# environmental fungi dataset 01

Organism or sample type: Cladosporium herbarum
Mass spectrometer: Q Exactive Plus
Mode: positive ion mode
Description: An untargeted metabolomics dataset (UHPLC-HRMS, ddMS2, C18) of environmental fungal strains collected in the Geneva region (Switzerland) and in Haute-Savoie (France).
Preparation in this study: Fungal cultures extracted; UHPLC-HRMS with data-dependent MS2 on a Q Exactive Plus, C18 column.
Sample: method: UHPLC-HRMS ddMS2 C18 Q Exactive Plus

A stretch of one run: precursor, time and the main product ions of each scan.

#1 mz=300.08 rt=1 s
(269.9963,9999)
(286.0285,4946)
(91.0578,4223)
(73.0476,1738)
(268.9969,1493)
(271.0024,1112)
(74.0471,1105)
(68.9929,1043)
(185.0195,985)
(273.7792,965)

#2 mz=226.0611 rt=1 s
(226.0631,9999)
(212.0091,6235)
(66.0513,2682)
(66.0478,2044)
(210.0301,1655)
(210.0115,1567)
(93.0549,1128)
(184.7806,895)
(204.0397,793)
(116.1354,790)
(190.9793,773)

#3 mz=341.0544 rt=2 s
(91.0580,9999)
(341.0544,8964)
(73.0476,4614)
(285.0094,3271)
(268.9785,2353)
(303.0219,390)
(299.0635,315)

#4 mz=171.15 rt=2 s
(171.1493,9999)
(89.0715,4787)
(72.0452,3903)
(66.0765,1389)
(83.0863,1278)
(55.0552,470)
(69.0707,455)
(148.8482,253)

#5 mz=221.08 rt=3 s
(91.0580,9999)
(73.0476,3589)
(167.0553,2842)
(181.0712,2248)
(169.0347,1993)
(195.0871,955)
(149.0455,477)
(57.0709,317)

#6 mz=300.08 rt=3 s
(269.9966,9999)
(91.0580,4648)
(286.0301,4555)
(268.9965,2306)
(73.0477,2060)
(93.0550,1099)
(267.9986,806)
(226.0451,721)
(74.0469,709)
(228.0424,694)
(202.1007,568)
(107.0982,561)

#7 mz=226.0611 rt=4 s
(226.0627,9999)
(66.0542,2264)
(212.0096,1619)
(210.0320,700)
(211.0084,448)
(210.0128,381)
(71.8886,365)
(173.9969,324)

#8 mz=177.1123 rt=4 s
(61.0293,9999)
(89.0604,4438)
(149.0236,2802)
(167.0553,1417)
(169.0351,669)
(121.1010,380)

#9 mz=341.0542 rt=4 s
(91.0580,9999)
(73.0476,6225)
(341.0543,5122)
(268.9786,3325)
(285.0095,2212)
(66.0512,1391)
(61.0112,320)

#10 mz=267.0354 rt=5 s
(212.0061,9999)
(100.9590,7681)
(204.9018,7491)

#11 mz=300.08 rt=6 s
(269.9969,9999)
(286.0283,4650)
(91.0580,3515)
(73.0474,1650)
(228.0403,1146)
(268.0013,1053)
(268.9970,1033)
(284.0534,1011)
(75.0439,860)
(134.8816,852)
(89.1135,823)
(233.8548,776)
(217.7704,771)
(180.0360,685)

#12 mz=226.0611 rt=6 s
(226.0625,9999)
(50.0485,360)
(163.9899,354)
(70.8790,351)

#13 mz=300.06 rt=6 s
(269.9973,9999)
(300.0611,9389)
(286.0284,6489)
(73.0476,3547)
(91.0580,3503)
(284.0503,2988)
(93.0547,1173)
(228.0419,796)
(268.9981,778)
(74.0509,770)
(74.0471,724)
(162.1210,687)
(267.9977,649)
(184.9961,634)
(226.0436,618)
(99.1308,596)
(251.8168,573)
(74.9942,518)

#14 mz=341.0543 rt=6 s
(91.0581,9999)
(341.0540,5522)
(73.0477,4228)
(285.0091,3222)
(268.9790,1687)
(66.0769,1406)

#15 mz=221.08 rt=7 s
(91.0580,9999)
(73.0476,4560)
(167.0555,2409)
(181.0713,1794)
(169.0354,1559)
(195.0872,1099)

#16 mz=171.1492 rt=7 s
(171.1493,9999)
(89.0716,6103)
(72.0451,4790)
(83.0862,1542)
(55.0551,1133)
(69.0706,402)
(166.8189,247)

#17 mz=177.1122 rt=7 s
(61.0293,9999)
(89.0603,3989)
(149.0235,2871)
(65.9878,1415)
(167.0556,1209)
(169.0348,923)
(65.9841,413)
(149.0445,311)

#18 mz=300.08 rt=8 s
(269.9971,9999)
(286.0288,6724)
(91.0580,4775)
(284.0516,4060)
(73.0476,2881)
(228.0415,2010)
(267.9995,1940)
(93.0548,1705)
(268.9963,1600)
(92.0573,1458)
(227.0402,728)
(74.0470,641)
(226.0442,542)
(282.0526,525)
(283.0487,452)
(285.0292,406)
(229.0198,382)
(288.0075,380)
(256.0299,321)
(77.0678,308)

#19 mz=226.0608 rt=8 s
(226.0624,9999)
(212.0086,4049)
(210.0114,1039)
(210.0312,796)
(73.0474,760)
(93.0545,324)
(211.0093,267)
(91.0577,243)
(92.0571,232)

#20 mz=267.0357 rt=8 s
(73.0475,9999)
(91.0580,8898)
(227.0223,4054)
(229.0011,1610)
(225.0429,1574)
(223.0272,1520)
(252.9835,1152)
(127.1101,1137)
(65.9895,946)
(138.9395,940)
(82.0818,907)

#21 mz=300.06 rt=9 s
(300.0614,9999)
(269.9970,9340)
(286.0284,5737)
(284.0508,4450)
(91.0580,4367)
(73.0476,2990)
(268.0004,1565)
(93.0550,939)
(268.9969,936)
(228.0415,854)
(92.0570,678)
(92.0620,582)
(282.0519,546)
(285.0272,542)
(74.0470,539)
(227.0404,518)
(74.0509,494)
(288.0082,421)
(136.1141,378)
(198.1812,370)

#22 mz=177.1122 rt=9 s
(61.0293,9999)
(89.0605,5024)
(149.0238,3549)
(65.9887,2824)
(167.0560,1830)
(65.9850,1003)
(169.0361,895)
(132.1121,611)
(121.1012,597)
(87.9316,477)
(63.9763,407)

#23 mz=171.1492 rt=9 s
(171.1496,9999)
(72.0453,7050)
(89.0717,6044)
(83.0863,1777)
(55.0552,1611)
(69.0706,409)
(97.1019,380)
(117.0379,341)
(59.8999,339)

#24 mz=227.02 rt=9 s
(213.0081,9999)
(211.0081,6643)
(72.9202,5112)

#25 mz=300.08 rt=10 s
(269.9976,9999)
(286.0284,9282)
(91.0581,6377)
(73.0474,3644)
(284.0518,3587)
(267.9978,2524)
(285.0285,1067)
(226.0450,1035)
(92.0572,968)
(93.0547,937)
(228.0418,922)
(253.2874,732)
(253.1136,653)
(75.9532,637)
(292.0603,606)

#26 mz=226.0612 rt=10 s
(226.0629,9999)
(212.0088,2189)
(210.0300,642)
(210.0118,381)
(112.8509,251)
(58.9989,246)

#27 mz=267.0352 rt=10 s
(91.0579,9999)
(73.0475,5671)
(227.0220,3062)
(229.0016,2902)
(252.9831,2213)
(240.9473,2143)
(98.9508,1458)
(223.0275,1328)

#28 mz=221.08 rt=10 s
(91.0580,9999)
(73.0476,5512)
(167.0555,3242)
(169.0346,2136)
(181.0712,1932)
(195.0871,1215)
(149.0451,733)
(193.1593,393)

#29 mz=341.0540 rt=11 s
(91.0579,9999)
(73.0475,4404)
(285.0096,3012)
(341.0542,2756)
(268.9786,2119)
(66.0456,1017)
(324.9861,321)

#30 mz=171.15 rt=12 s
(171.1494,9999)
(89.0716,5834)
(72.0452,5078)
(83.0862,1402)
(55.0551,723)
(69.0707,529)
(83.0411,321)
